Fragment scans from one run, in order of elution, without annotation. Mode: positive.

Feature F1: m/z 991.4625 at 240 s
991.4639 125
974.4556 103
973.4523 387
826.3840 320
809.3763 205
808.3738 999
791.3538 106
790.3632 320
782.3953 213
779.3461 91
764.3843 404
746.3735 274
729.3480 132
494.2510 94
485.2985 248
431.2397 115
413.2298 146
411.2140 372
348.1667 396
299.1830 132
254.1613 114
183.0878 124

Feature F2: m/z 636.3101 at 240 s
601.2936 118
600.2907 609
582.2817 36
454.2253 156
453.2222 999
436.2178 13
436.1950 20
435.2112 106
431.2413 38
428.2458 20
427.3025 36
427.2429 142
411.2001 18
410.2956 14
410.2163 52
409.2922 28
297.1205 22
261.1236 61
233.1285 35
179.0904 23
162.0638 46
116.0706 25

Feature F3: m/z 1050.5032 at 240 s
1050.5079 144
1032.4840 211
885.4193 272
868.4055 206
867.4094 739
850.3926 147
849.3996 396
841.4301 191
823.4194 213
805.4037 132
597.3208 235
596.3195 768
578.3064 153
485.2991 264
432.2437 331
431.2397 999
413.2286 123
411.2144 254
348.1673 409
299.1828 113
282.1564 118
183.0878 114

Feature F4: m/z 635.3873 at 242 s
617.3762 24
600.2910 328
582.2788 26
453.2223 559
452.2983 48
435.2118 43
431.2394 47
428.3062 109
427.3029 999
427.2438 74
410.2958 98
410.2166 28
409.2924 854
368.2737 32
367.2705 270
269.1861 42
233.1284 22
212.1761 31
167.0927 22
162.0641 20
142.0976 27
141.1137 24

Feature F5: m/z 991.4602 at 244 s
973.4510 260
826.3825 432
809.3754 251
808.3737 999
791.3560 182
790.3634 423
782.3939 146
765.3823 129
764.3820 408
746.3740 246
729.3455 139
597.3222 167
596.3187 361
485.2964 215
432.2440 166
431.2403 522
413.2288 197
411.2141 442
398.2186 136
348.1667 537
299.1826 156
254.1611 140

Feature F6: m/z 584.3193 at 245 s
465.2647 28
464.2616 197
401.2295 30
348.1664 29
331.1400 11
300.1860 64
299.1825 999
283.1400 11
282.1560 54
274.2073 11
273.2032 199
265.1295 22
257.1606 11
256.1766 16
237.1346 97

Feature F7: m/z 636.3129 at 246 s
601.2944 132
600.2908 562
582.2795 33
454.2248 126
453.2221 999
452.2974 24
436.1958 23
435.2114 98
431.2410 44
428.3061 148
427.3028 334
427.2435 125
411.1997 18
410.2953 132
410.2161 31
409.2923 317
368.2734 31
367.2704 81
297.1206 26
269.1855 19
179.0903 23
162.0637 69

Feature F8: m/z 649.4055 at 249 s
618.3785 34
617.3770 139
600.2909 229
484.3248 103
453.2991 50
453.2222 328
452.2981 332
441.3178 39
427.2420 33
410.2958 140
409.2924 999
368.2734 40
367.2704 284
332.1713 34
290.1501 50
269.1856 44
212.1758 33
184.1193 27
167.0929 96
141.1135 48
125.0710 48
124.0869 25

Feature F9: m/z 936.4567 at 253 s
918.4457 231
754.3700 207
753.3680 999
736.3405 138
727.3889 220
724.3433 76
709.3781 340
692.3511 117
649.3572 129
594.3149 80
494.2512 110
485.2983 180
431.2404 116
413.2299 116
411.2140 328
398.2188 111
394.1889 68
348.1665 373
299.1826 128
282.1557 83
254.1610 123
183.0877 152

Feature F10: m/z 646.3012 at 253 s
629.2956 36
628.2913 152
486.3065 24
464.2156 120
463.2122 999
446.1838 24
445.2015 41
441.3069 43
438.2361 24
437.2330 170
428.1743 31
420.2079 23
409.2924 19
398.1818 27
310.2126 45
302.1500 53
299.1824 39
297.1012 28
245.1861 48
221.1033 57
197.1284 121
169.1335 100

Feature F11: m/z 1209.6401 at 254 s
614.3323 14
597.3222 129
596.3195 878
578.3087 16
449.2507 16
432.2434 90
431.2404 999
414.2133 11
413.2299 26
406.2641 12
405.2612 169
396.2039 17
348.1667 16
237.1346 27

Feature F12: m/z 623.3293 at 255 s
623.3301 105
459.2540 128
458.2511 999
441.2243 58
440.2407 13
433.2749 27
432.2715 192
432.2437 26
431.2403 211
424.1977 14
415.2450 30
414.2130 27
413.2296 17
405.2610 28
399.2025 18
396.2031 32
348.1666 17
237.1346 105
195.1127 19
183.0876 10
150.0914 10
140.0818 16

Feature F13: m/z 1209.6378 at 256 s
614.3295 14
597.3221 129
596.3194 841
578.3088 25
449.2502 14
432.2434 87
431.2404 999
414.2134 19
413.2292 23
406.2644 13
405.2610 167
396.2033 19
348.1672 13
237.1346 22

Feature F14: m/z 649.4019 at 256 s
618.3794 29
617.3774 161
485.1585 35
484.3245 155
467.2380 49
453.3005 38
452.2980 393
441.3184 78
423.3074 57
410.2951 104
409.2922 999
368.2740 39
367.2705 320
332.1717 41
290.1500 52
269.1861 34
212.1756 38
184.1194 39
167.0928 104
141.1133 48
125.0709 55
124.0868 33

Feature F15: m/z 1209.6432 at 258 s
614.3303 16
597.3221 131
596.3192 893
578.3074 17
449.2507 22
432.2433 92
431.2402 999
414.2132 17
413.2293 26
406.2642 14
405.2609 187
396.2029 19
348.1672 15
237.1345 21

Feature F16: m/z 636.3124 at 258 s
601.2935 133
600.2906 617
582.2803 34
470.2516 11
454.2253 125
453.2221 999
436.1916 22
435.2115 104
431.2401 38
428.2469 16
427.2428 135
411.1984 19
410.2163 43
297.1212 23
179.0903 15
162.0637 50

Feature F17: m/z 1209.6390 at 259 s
614.3301 12
597.3223 123
596.3192 874
578.3089 20
449.2498 22
432.2434 98
431.2402 999
414.2140 15
413.2291 21
406.2637 17
405.2609 177
396.2039 24
348.1667 15
237.1347 24

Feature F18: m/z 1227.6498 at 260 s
614.3303 29
597.3221 151
596.3192 999
578.3096 19
449.2508 27
432.2432 90
431.2402 863
413.2291 19
406.2645 11
405.2608 156
396.2030 15
348.1663 16
237.1346 16

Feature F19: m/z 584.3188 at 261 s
566.3078 10
465.2645 32
464.2615 232
401.2294 38
348.1664 30
331.1400 10
300.1859 66
299.1824 999
283.1399 11
282.1559 53
274.2071 11
273.2032 196
265.1294 18
256.1766 14
237.1345 83

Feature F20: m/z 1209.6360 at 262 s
614.3307 17
597.3221 120
596.3192 844
578.3062 17
449.2511 13
432.2432 89
431.2403 999
414.2133 14
413.2298 29
406.2637 11
405.2609 168
396.2032 21
348.1665 21
237.1346 23

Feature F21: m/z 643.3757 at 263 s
643.3778 999
611.3381 13
610.3341 26
481.3250 27
464.2626 26
463.3017 9
446.2591 87
445.2559 206
432.2437 9
431.2394 20
428.2519 8
427.2450 19
420.2794 21
419.2771 47
410.2188 9
393.2722 14
348.1671 12
313.1979 10
299.1826 84
273.2031 16
265.2160 9
251.1507 22

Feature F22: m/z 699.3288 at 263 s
655.3378 86
621.3511 168
600.2913 188
596.3179 57
491.2628 144
490.2598 999
473.2334 133
464.2805 195
457.2758 92
456.2718 728
455.2218 73
453.2222 373
439.2452 136
431.2403 120
430.2924 155
429.2057 54
413.2295 429
348.1664 77
282.1561 94
237.1350 59
192.0843 63
175.1230 62

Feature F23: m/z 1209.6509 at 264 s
614.3293 15
597.3226 125
596.3192 855
578.3077 16
449.2512 13
432.2437 96
431.2402 999
414.2139 14
413.2298 22
406.2628 14
405.2610 162
396.2038 18
348.1665 17
237.1346 16
150.0914 11

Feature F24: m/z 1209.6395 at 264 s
614.3292 15
597.3223 128
596.3193 881
578.3090 27
449.2519 12
432.2436 100
431.2403 999
414.2135 14
413.2299 33
406.2644 15
405.2607 185
396.2037 17
348.1674 17
237.1342 23

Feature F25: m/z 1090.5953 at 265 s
597.3223 94
596.3194 607
579.3123 10
578.3094 66
432.2434 115
431.2403 999
414.2135 22
413.2298 65
406.2654 16
405.2610 183
396.2038 24
388.2345 12
368.2082 11
348.1669 19
331.1400 15
237.1345 22

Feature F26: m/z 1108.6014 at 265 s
614.3305 37
613.3199 10
610.3352 11
597.3224 188
596.3195 999
578.3105 14
453.2209 10
449.2509 44
447.2343 21
432.2437 106
431.2403 957
414.2145 10
413.2303 23
406.2648 10
405.2610 186
396.2031 17
348.1666 26
237.1345 14
140.0816 11

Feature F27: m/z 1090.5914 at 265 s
598.3265 12
597.3221 117
596.3194 677
578.3099 64
453.2223 14
432.2434 122
431.2404 999
414.2126 12
413.2299 65
406.2647 17
405.2610 182
396.2038 17
348.1673 17
237.1345 28

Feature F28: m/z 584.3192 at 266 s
566.3077 12
465.2650 33
464.2618 234
431.2403 22
401.2299 35
348.1665 29
300.1863 58
299.1827 999
283.1402 11
282.1562 47
274.2070 12
273.2034 192
265.1298 19
257.1609 10
256.1767 11
237.1347 79

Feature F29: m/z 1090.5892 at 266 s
597.3228 122
596.3194 634
578.3104 36
453.2227 12
447.2321 13
432.2436 106
431.2403 999
414.2132 12
413.2298 47
406.2639 16
405.2610 183
396.2026 23
348.1676 14
237.1344 32
150.0912 11

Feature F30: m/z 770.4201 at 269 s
770.4240 604
753.3986 34
752.4133 38
605.2876 62
597.3223 95
596.3185 441
595.3356 278
578.3099 45
570.3078 44
497.2398 71
432.2437 148
431.2399 999
430.2563 384
413.2297 220
405.2608 189
404.2776 67
396.2034 43
332.1604 52
245.1285 94
237.1346 43
217.1337 103
200.1142 46

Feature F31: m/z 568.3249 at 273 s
568.3243 94
404.2485 121
403.2454 999
387.2221 26
386.2188 213
378.2695 23
377.2660 211
360.2392 24
348.1667 36
344.1975 19
343.2124 13
282.1562 16
265.1297 13
238.1187 30
237.1346 107
221.1649 19
211.1553 17
183.0876 26
157.1085 14
140.0819 13
122.0964 45
105.0699 24

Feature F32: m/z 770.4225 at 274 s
770.4236 999
753.3987 51
752.4141 96
670.3264 27
652.3110 60
597.3222 87
596.3184 321
595.3354 154
578.3104 24
572.2639 43
570.3082 61
554.2508 24
432.2439 106
431.2398 824
430.2562 230
413.2294 136
405.2609 128
404.2770 40
396.2032 38
245.1283 25
237.1350 24
217.1342 21

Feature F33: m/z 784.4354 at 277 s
784.4408 65
610.3367 32
596.3391 115
595.3354 607
587.3318 44
578.3090 95
560.2986 26
456.2358 56
445.2568 47
431.2621 113
430.2563 999
414.2331 66
413.2294 560
412.2463 74
405.2798 21
404.2769 170
396.2021 34
395.2198 42
387.2508 32
368.2094 29
348.1668 49
200.1142 100

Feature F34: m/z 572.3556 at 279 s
572.3546 25
529.3689 22
528.3656 87
486.3430 25
411.3078 29
410.2955 141
409.2924 999
368.2740 38
367.2705 325
288.1815 23
287.1864 22
269.1863 52
261.1709 41
260.1871 56
243.1605 49
212.1758 83
201.1387 36
195.1492 18
141.1134 56
135.0918 41
133.0856 22
124.0867 21

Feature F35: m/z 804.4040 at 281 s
597.3215 70
596.3188 429
595.3354 203
578.3109 43
456.2352 19
432.2433 142
431.2401 999
430.2566 342
414.2336 17
414.2131 20
413.2294 177
412.2464 28
406.2631 20
405.2610 187
404.2767 47
396.2032 45
368.2079 21
348.1668 39
237.1347 37
200.1143 36
183.0875 19
150.0914 15

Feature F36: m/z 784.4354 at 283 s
653.3432 22
610.3349 28
596.3388 117
595.3353 584
587.3301 35
578.3077 75
577.3243 27
488.2621 73
456.2358 58
445.2557 60
431.2605 138
430.2562 999
414.2330 48
413.2295 603
412.2458 88
404.2769 143
396.2025 42
395.2191 40
387.2500 40
348.1663 39
282.1560 22
200.1141 98

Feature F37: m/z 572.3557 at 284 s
572.3542 30
529.3692 15
528.3653 91
511.3399 15
411.3083 26
410.2957 127
409.2923 999
368.2747 30
367.2705 355
288.1822 31
269.1859 51
261.1711 27
260.1873 41
243.1607 39
237.1711 19
212.1757 76
201.1388 46
195.1493 33
141.1135 58
135.0916 35
126.1027 26
124.0869 27

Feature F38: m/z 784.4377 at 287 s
784.4397 388
666.3298 45
653.3415 46
610.3357 48
596.3383 103
595.3355 591
578.3094 79
545.3069 108
544.3024 54
488.2618 60
445.2559 142
431.2623 110
430.2563 999
414.2342 61
413.2297 582
412.2452 77
404.2777 171
395.2196 43
387.2511 35
348.1663 54
299.1832 59
200.1142 87

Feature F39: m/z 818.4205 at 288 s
621.3152 34
610.3344 27
596.3384 112
595.3353 607
592.3253 23
578.3082 93
559.3141 18
488.2620 30
456.2354 63
445.2552 40
431.2597 140
430.2562 999
414.2325 74
413.2295 571
412.2458 97
404.2771 179
396.2034 44
395.2192 42
387.2501 52
348.1667 32
200.1142 101
183.0878 20

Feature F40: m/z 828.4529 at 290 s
828.4531 145
810.4413 89
664.3766 51
663.3719 232
646.3644 69
645.3611 326
637.3942 61
619.3828 48
597.3225 59
596.3193 320
578.3100 66
432.2432 87
431.2403 999
414.2354 66
413.2298 541
405.2617 168
401.2477 30
396.2024 77
387.2502 39
368.2079 34
348.1671 40
237.1346 36

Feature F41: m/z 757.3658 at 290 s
713.3765 82
592.2864 34
578.3086 99
549.3010 94
548.2979 543
532.2742 42
531.2714 236
522.3188 137
462.2129 30
414.2328 131
413.2298 999
396.2025 75
395.2192 52
387.2503 92
368.2081 59
348.1666 63
345.1842 82
344.1817 53
297.1346 84
282.1561 45
267.1491 47
227.1027 32

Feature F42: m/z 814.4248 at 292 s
770.4346 152
606.3584 107
605.3560 579
597.3223 47
579.3770 122
578.3091 173
546.3184 68
529.2910 75
468.2723 77
451.2447 50
432.2439 50
431.2409 113
414.2335 114
413.2297 999
396.2033 65
395.2195 49
387.2503 68
368.2083 62
348.1668 67
297.1345 59
265.1699 54
134.0964 45

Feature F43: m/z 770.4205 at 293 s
770.4252 33
597.3226 98
596.3190 403
595.3357 127
579.3113 14
578.3094 25
432.2436 130
431.2401 999
430.2565 175
414.2119 12
413.2297 108
412.2467 14
406.2650 14
405.2608 163
404.2771 30
396.2023 38
395.2197 15
348.1667 31
237.1346 27
200.1141 11
150.0914 12
132.0809 12

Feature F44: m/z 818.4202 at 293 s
653.3408 38
621.3132 27
610.3340 33
596.3388 116
595.3353 532
578.3091 93
577.3248 31
488.2616 78
456.2344 66
445.2555 126
431.2607 132
430.2563 999
414.2325 102
413.2295 666
412.2462 83
404.2774 160
396.2041 54
395.2198 51
387.2504 41
368.2085 41
348.1665 50
200.1143 111

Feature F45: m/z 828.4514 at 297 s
828.4509 62
811.4426 23
810.4406 64
664.3752 35
663.3715 175
646.3636 43
645.3610 261
637.3922 38
619.3796 34
597.3213 70
596.3193 348
578.3080 55
432.2436 107
431.2403 999
414.2361 41
413.2297 452
405.2607 176
396.2031 57
387.2508 36
368.2085 24
348.1675 30
237.1348 40

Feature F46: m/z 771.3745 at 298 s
709.3829 36
606.3036 40
597.3220 137
596.3186 291
595.3357 48
588.2922 72
545.3071 59
544.3030 387
527.2764 54
518.3239 78
432.2433 236
431.2400 999
430.2561 75
414.2336 43
413.2295 318
406.2647 37
405.2606 176
396.2029 61
348.1663 33
282.1559 41
263.1540 51
237.1346 69

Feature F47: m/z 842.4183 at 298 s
824.4084 82
678.3458 69
677.3414 246
660.3319 207
659.3302 974
651.3615 70
633.3506 174
596.3196 273
578.3094 42
481.3245 42
432.2436 150
431.2403 999
414.2339 95
413.2299 644
405.2608 173
396.2041 76
387.2503 45
378.1810 85
368.2085 45
348.1669 41
273.1385 39
237.1341 79

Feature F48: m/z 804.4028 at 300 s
597.3222 75
596.3189 407
595.3358 99
578.3086 26
432.2437 105
431.2402 999
430.2562 166
414.2337 13
413.2296 95
412.2458 13
406.2643 24
405.2609 171
404.2769 27
396.2024 27
368.2075 11
348.1665 20
237.1346 19
200.1141 25

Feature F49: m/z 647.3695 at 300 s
485.3424 14
484.3380 61
442.3269 29
441.3513 73
440.3483 501
423.3429 136
422.3378 999
421.3250 17
420.3206 14
381.3114 47
380.3278 12
363.3220 11
363.3003 24
362.3163 32
345.2901 106
324.2178 27
306.2060 13
262.2169 81
161.1284 48
123.0803 13
102.0913 20
101.0596 11

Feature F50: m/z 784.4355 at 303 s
784.4394 48
653.3409 28
610.3370 43
596.3386 130
595.3354 697
587.3306 29
578.3087 110
488.2621 51
456.2361 31
445.2563 65
431.2616 119
430.2563 999
414.2329 56
413.2294 506
412.2457 78
404.2772 180
396.2029 27
395.2199 47
387.2495 38
348.1676 27
200.1143 63
183.0876 26

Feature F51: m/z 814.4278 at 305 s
770.4353 168
649.3070 90
606.3601 111
605.3561 620
588.3304 67
579.3777 117
578.3089 196
546.3189 45
529.2917 62
468.2728 85
451.2462 54
414.2330 132
413.2298 999
396.2020 63
387.2508 95
368.2090 61
348.1671 44
331.1405 46
297.1351 52
282.1561 41
265.1697 41
132.0807 49

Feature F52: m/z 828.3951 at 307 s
828.3982 49
664.3281 172
663.3250 999
646.2986 34
645.3614 40
637.3458 218
605.2930 33
604.2884 170
596.3190 117
578.3084 45
569.2493 35
431.2402 315
413.2298 220
405.2611 49
396.2035 66
364.1657 55
348.1681 34
305.1286 61
282.1563 43
237.1349 49
183.0878 35
132.0808 34

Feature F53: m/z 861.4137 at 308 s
716.3597 59
715.3568 241
696.3375 15
652.3467 18
551.2805 151
550.2772 999
533.2498 27
532.2677 23
525.3013 29
524.2980 208
515.2407 17
447.2349 13
414.2331 15
413.2295 158
396.2031 32
387.2502 17
348.1656 25
282.1559 16
269.1283 28
252.1021 18
251.1180 45
132.0809 14

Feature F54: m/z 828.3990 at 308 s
828.3991 80
664.3273 186
663.3250 999
646.2973 34
645.3608 33
638.3502 55
637.3457 236
604.2880 184
596.3187 95
587.2634 43
578.3070 30
569.2501 34
431.2400 302
413.2297 283
405.2604 67
396.2029 63
364.1660 45
348.1667 40
305.1284 60
282.1559 40
237.1345 35
183.0877 35

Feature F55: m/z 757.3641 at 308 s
713.3781 74
579.3126 31
578.3090 130
574.3142 39
549.3014 99
548.2980 497
532.2742 39
531.2709 234
522.3181 100
431.2400 32
414.2328 112
413.2296 999
396.2035 65
395.2187 35
387.2508 85
368.2084 76
348.1671 46
331.1395 36
297.1345 71
282.1556 48
267.1494 46
149.1074 36

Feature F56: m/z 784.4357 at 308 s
653.3414 51
610.3349 58
596.3392 112
595.3354 550
587.3315 35
578.3088 90
488.2618 117
462.2827 32
456.2353 35
445.2558 145
431.2610 126
430.2563 999
419.2780 30
414.2332 72
413.2296 580
412.2457 71
404.2771 165
396.2020 37
395.2190 32
387.2500 39
348.1669 31
200.1142 84

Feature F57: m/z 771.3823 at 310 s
709.3823 105
606.3040 201
597.3209 52
596.3184 239
588.2927 277
580.3240 70
578.3088 81
562.3140 58
545.3054 166
544.3029 999
527.2766 104
518.3243 179
432.2434 157
431.2401 961
413.2298 516
405.2606 170
396.2030 94
368.2080 59
282.1565 81
263.1541 120
237.1348 113
132.0807 54

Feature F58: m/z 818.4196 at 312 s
653.3409 38
621.3125 28
610.3343 29
596.3387 131
595.3353 582
578.3087 109
577.3248 24
488.2621 63
456.2354 34
445.2554 74
431.2593 110
430.2562 999
414.2327 80
413.2294 543
412.2456 80
404.2769 158
396.2037 29
395.2189 23
387.2494 44
368.2083 23
348.1673 39
200.1142 84

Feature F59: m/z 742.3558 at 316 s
742.3548 77
578.2780 182
577.2769 999
560.2505 132
551.2972 195
533.2875 212
515.2769 176
465.2460 56
447.2363 56
431.2398 85
383.2236 209
382.2200 718
348.1668 215
300.1667 759
283.1400 61
282.1562 317
254.1611 140
237.1346 331
234.1277 371
228.1822 61
211.1554 93
183.0878 225

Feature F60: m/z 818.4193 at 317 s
653.3400 75
621.3149 44
610.3340 79
596.3381 119
595.3353 562
578.3083 90
488.2615 126
456.2348 33
445.2557 223
431.2592 123
430.2561 999
419.2759 36
414.2333 78
413.2294 643
412.2456 81
404.2768 190
396.2014 44
395.2187 49
387.2503 37
368.2081 33
348.1659 48
200.1142 105

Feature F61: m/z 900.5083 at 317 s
900.5045 66
883.4951 27
882.4958 84
736.4308 32
735.4286 234
718.4229 57
717.4177 297
709.4483 61
691.4389 56
597.3239 87
596.3190 517
578.3080 85
432.2435 111
431.2401 999
414.2318 46
413.2296 479
406.2630 29
405.2610 156
396.2021 49
387.2500 26
348.1664 54
237.1349 26

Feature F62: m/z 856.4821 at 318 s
856.4789 39
838.4723 62
691.4025 196
674.3907 56
673.3922 307
665.4214 46
647.4123 47
597.3209 61
596.3190 348
595.3351 145
578.3087 92
445.2556 56
432.2436 94
431.2401 999
430.2560 237
414.2326 49
413.2293 686
405.2609 145
396.2030 72
387.2497 37
348.1667 45
237.1346 55

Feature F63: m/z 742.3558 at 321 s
742.3542 77
578.2791 163
577.2769 999
576.2919 33
560.2494 120
552.2990 19
551.2974 173
534.2708 20
533.2869 28
515.2753 27
505.2917 78
431.2401 22
427.3033 24
348.1664 35
300.1669 188
296.1275 22
282.1566 50
254.1609 22
237.1347 77
234.1278 42
183.0880 43
140.0818 21

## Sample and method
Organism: Streptomyces sp.
Instrument: Q Exactive
Sample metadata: method: C18 reversed phase, positive mode DDA, Q Exactive; material: culture extract; extract: methanol; time: 14 days; medium: ISP-2 agar
Dataset: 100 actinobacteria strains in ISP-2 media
